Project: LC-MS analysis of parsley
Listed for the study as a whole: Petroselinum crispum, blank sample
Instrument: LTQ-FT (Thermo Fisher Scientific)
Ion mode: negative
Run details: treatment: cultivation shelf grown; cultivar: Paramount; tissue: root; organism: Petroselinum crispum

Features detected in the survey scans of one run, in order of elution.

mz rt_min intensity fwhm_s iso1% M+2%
541.0987 53.01 3.0e4 27 25 -
755.2188 53.05 2.6e4 17 39 9
485.2391 53.05 2.0e4 17 23 -
573.2553 53.09 5.4e4 17 31 -
527.2500 53.09 2.9e4 14 27 -
590.2452 53.09 1.5e4 12 39 -
1019.2466 53.13 1.2e4 26 40 -
729.2758 53.17 1.2e4 19 40 -
663.1233 53.21 4.0e4 23 26 -
868.3295 53.21 1.6e4 16 48 -
579.2296 53.21 1.3e4 14 - -
551.2347 53.21 1.3e4 14 - -
646.1620 53.25 1.3e4 18 28 -
694.3119 53.29 4.6e4 11 30 6
633.1461 53.32 4.1e4 14 30 -
771.3805 53.32 1.6e4 21 45 -
901.3329 53.36 6.4e4 26 43 9
917.2503 53.36 2.7e4 16 52 12
866.4020 53.40 2.1e4 14 58 -
963.2563 53.40 2.0e4 16 56 -
935.2975 53.44 2.1e4 19 49 -
743.2189 53.48 4.1e4 17 38 11
499.2185 53.48 4.0e4 14 28 -
537.0918 53.48 2.7e4 31 - -
685.3800 53.48 2.5e4 17 35 10
1115.3778 53.48 1.3e4 19 52 -
585.1822 53.52 3.5e4 21 - -
667.2474 53.52 2.4e4 14 34 10
493.2289 53.52 1.9e4 19 30 -
511.1392 53.56 1.7e4 73 24 -
683.1975 53.64 2.3e4 14 35 -
713.1934 53.64 1.9e4 16 29 -
181.0719 53.68 2.1e4 56 - -
740.3178 53.68 1.4e4 21 - -
569.2452 53.72 2.0e4 14 24 -
960.3762 53.79 1.5e4 11 89 -
855.3283 53.83 5.9e4 18 50 -
1124.1288 53.83 2.2e4 20 - -
1120.6261 53.83 2.1e4 22 - -
1127.6529 53.83 1.8e4 20 - -
690.9106 53.83 1.8e4 22 - -
614.1436 53.83 1.7e4 11 - -
883.3429 53.83 1.6e4 13 104 -
1185.5312 53.83 1.4e4 18 70 -
1354.0194 53.83 1.4e4 22 - -
674.4887 53.83 1.3e4 20 - -
1381.8145 53.83 1.2e4 20 - -
1180.5397 53.86 6.5e4 13 64 12
1182.0658 53.86 4.6e4 11 118 -
843.1052 53.86 4.5e4 15 - -
1251.5672 53.86 4.0e4 16 49 -
1153.5213 53.86 4.0e4 16 71 47
519.2149 53.86 3.8e4 18 29 -
964.8375 53.86 3.6e4 18 - -
562.9560 53.86 3.6e4 18 - -
517.7202 53.86 3.5e4 18 - -
962.2559 53.86 3.4e4 16 - -
562.0762 53.86 3.3e4 16 - -
614.7450 53.86 3.2e4 18 - -
612.6507 53.86 3.2e4 18 - -
1164.5065 53.86 3.2e4 18 26 -
516.9760 53.86 3.0e4 18 - -
967.4322 53.86 3.0e4 16 - -
1121.5573 53.86 2.7e4 13 16 -
1491.4028 53.86 2.6e4 9 - -
561.1992 53.86 2.6e4 16 - -
959.6886 53.86 2.6e4 16 - -
560.3250 53.86 2.5e4 18 - -
1135.5354 53.86 2.5e4 11 85 -
677.0280 53.86 2.4e4 18 - -
1149.0421 53.86 2.3e4 11 133 -
481.1367 53.86 2.2e4 16 - -
518.4665 53.86 2.2e4 16 - -
673.2261 53.86 2.1e4 16 - -
1118.8825 53.86 2.0e4 11 - -
1491.7343 53.86 1.9e4 9 - -
563.8386 53.86 1.9e4 20 - -
675.7559 53.86 1.9e4 18 - -
518.8404 53.86 1.8e4 20 - -
847.0765 53.86 1.8e4 18 - -
1217.4676 53.86 1.8e4 13 57 -
846.0806 53.86 1.7e4 18 - -
610.5707 53.86 1.7e4 20 - -
613.6959 53.86 1.7e4 16 - -
695.2924 53.86 1.6e4 16 - -
839.1714 53.86 1.6e4 18 - -
479.8528 53.86 1.6e4 16 - -
483.0752 53.86 1.6e4 16 - -
483.7250 53.86 1.5e4 16 - -
966.1329 53.86 1.4e4 16 - -
986.4371 53.86 1.4e4 6 65 -
482.1040 53.86 1.4e4 18 - -
1167.5031 53.86 1.4e4 13 116 -
1108.3297 53.86 1.4e4 16 - -
615.7977 53.86 1.3e4 18 - -
520.7186 53.86 1.3e4 18 - -
480.4938 53.86 1.3e4 15 - -
519.5900 53.86 1.3e4 16 69 -
1190.5082 53.86 1.3e4 9 119 -
845.0865 53.86 1.3e4 18 - -
1343.9013 53.86 1.2e4 22 - -
529.0989 53.86 1.2e4 28 - -
579.2297 53.90 4.5e4 16 - -
961.3838 53.90 4.2e4 11 90 -
750.2113 53.90 3.1e4 18 - -
582.2493 53.90 3.1e4 13 32 -
935.2985 53.90 2.5e4 37 47 -
748.6499 53.90 2.5e4 20 - -
747.0949 53.90 2.3e4 20 - -
614.1637 53.90 1.7e4 13 - -
690.9252 53.90 1.7e4 18 - -
813.2248 53.90 1.5e4 22 60 -
604.2736 53.90 1.4e4 18 107 -
552.7476 53.90 1.3e4 18 - -
1119.2145 53.90 1.2e4 9 - -
679.3017 53.94 5.3e4 14 35 -
1122.3747 53.94 1.6e4 22 - -
688.1824 53.94 1.5e4 16 76 -
707.3496 53.98 4.7e4 14 39 -
875.2771 53.98 3.3e4 16 52 -
761.2295 53.98 1.5e4 12 - -
781.3075 54.02 1.4e4 33 52 -
772.2964 54.05 1.5e4 14 50 -
555.2447 54.10 3.3e4 17 34 -
181.0712 54.10 1.9e4 46 - -
561.2373 54.10 1.6e4 17 27 -
571.2397 54.10 1.4e4 14 35 -
847.2824 54.13 1.7e4 19 55 -
1087.5343 54.13 1.7e4 14 74 -
771.3802 54.13 1.4e4 19 50 -
651.3228 54.13 1.2e4 14 32 -
699.2651 54.17 1.6e4 17 44 -
669.2187 54.17 1.6e4 31 35 -
837.2611 54.21 6.1e4 17 41 16
577.2867 54.21 2.5e4 20 36 -
649.2707 54.26 6.5e4 15 28 7
663.1561 54.30 2.2e4 15 30 -
619.1877 54.30 1.7e4 15 36 -
499.2185 54.30 1.5e4 17 28 -
701.2809 54.42 1.2e4 32 42 -
325.0750 54.46 2.1e4 30 13 -
676.3016 54.50 2.6e4 15 31 -
849.2977 54.50 1.4e4 17 51 -
861.2608 54.54 6.4e4 15 44 14
673.3560 54.54 1.4e4 15 40 -
710.3071 54.54 1.4e4 12 23 -
772.2961 54.63 5.0e4 15 35 9
1115.3777 54.63 2.0e4 27 64 30
865.2922 54.67 2.4e4 35 45 13
412.1070 54.71 1.6e4 22 27 -
565.1713 54.75 3.3e4 17 32 -
580.2332 54.75 1.4e4 15 26 -
740.3175 54.79 1.3e4 30 35 -
812.2847 54.83 6.2e4 17 32 6
869.3061 54.87 6.0e4 42 40 7
728.3172 54.95 1.8e4 20 38 -
855.3275 55.00 3.8e4 15 37 10
520.2488 55.00 3.2e4 15 25 -
919.3030 55.00 2.3e4 17 45 -
771.3123 55.00 1.3e4 15 37 15
814.3007 55.04 2.6e4 37 - -
1003.2515 55.12 6.3e4 17 54 15
603.2294 55.12 2.2e4 14 31 -
901.3331 55.12 1.3e4 37 41 -
577.2867 55.16 1.5e4 17 36 -
647.2376 55.24 1.3e4 17 30 -
708.2916 55.28 2.2e4 15 43 -
712.2752 55.28 1.6e4 15 39 -
601.2140 55.28 1.3e4 17 31 -
1057.5237 55.32 1.4e4 12 57 -
829.2189 55.36 3.7e4 18 44 -
609.2664 55.36 1.7e4 22 32 -
631.2239 55.36 1.4e4 12 26 -
671.3407 55.36 1.3e4 15 33 -
515.2873 55.57 3.8e4 18 30 -
1087.5332 55.57 1.7e4 15 68 19
706.2756 55.61 2.7e4 18 31 6
669.2186 55.61 1.4e4 20 42 -
736.2382 55.65 1.6e4 20 32 -
648.2957 55.69 2.6e4 15 25 -
843.1989 55.69 1.3e4 15 38 -
797.1935 55.69 1.3e4 18 46 -
489.2704 55.86 1.9e4 15 22 -
487.2547 55.86 1.6e4 20 22 -
181.0714 55.90 2.0e4 157 9 -
683.2417 55.94 3.2e4 17 31 8
694.3119 55.94 3.2e4 15 31 -
662.2858 56.03 2.6e4 25 34 -
582.2489 56.03 2.3e4 22 33 -
615.1716 56.11 5.6e4 20 34 6
641.2448 56.11 1.6e4 12 32 -
1088.0361 56.15 1.8e4 12 34 -
515.2873 56.23 4.5e4 15 27 -
651.1559 56.35 2.9e4 20 27 6
577.2866 56.40 1.9e4 17 27 -
720.2915 56.48 1.9e4 15 31 -
772.2969 56.52 1.3e4 24 37 -
1067.3569 56.60 1.8e4 31 55 25
955.9925 56.75 3.9e4 14 27 -
1084.5343 56.75 1.5e4 14 59 -
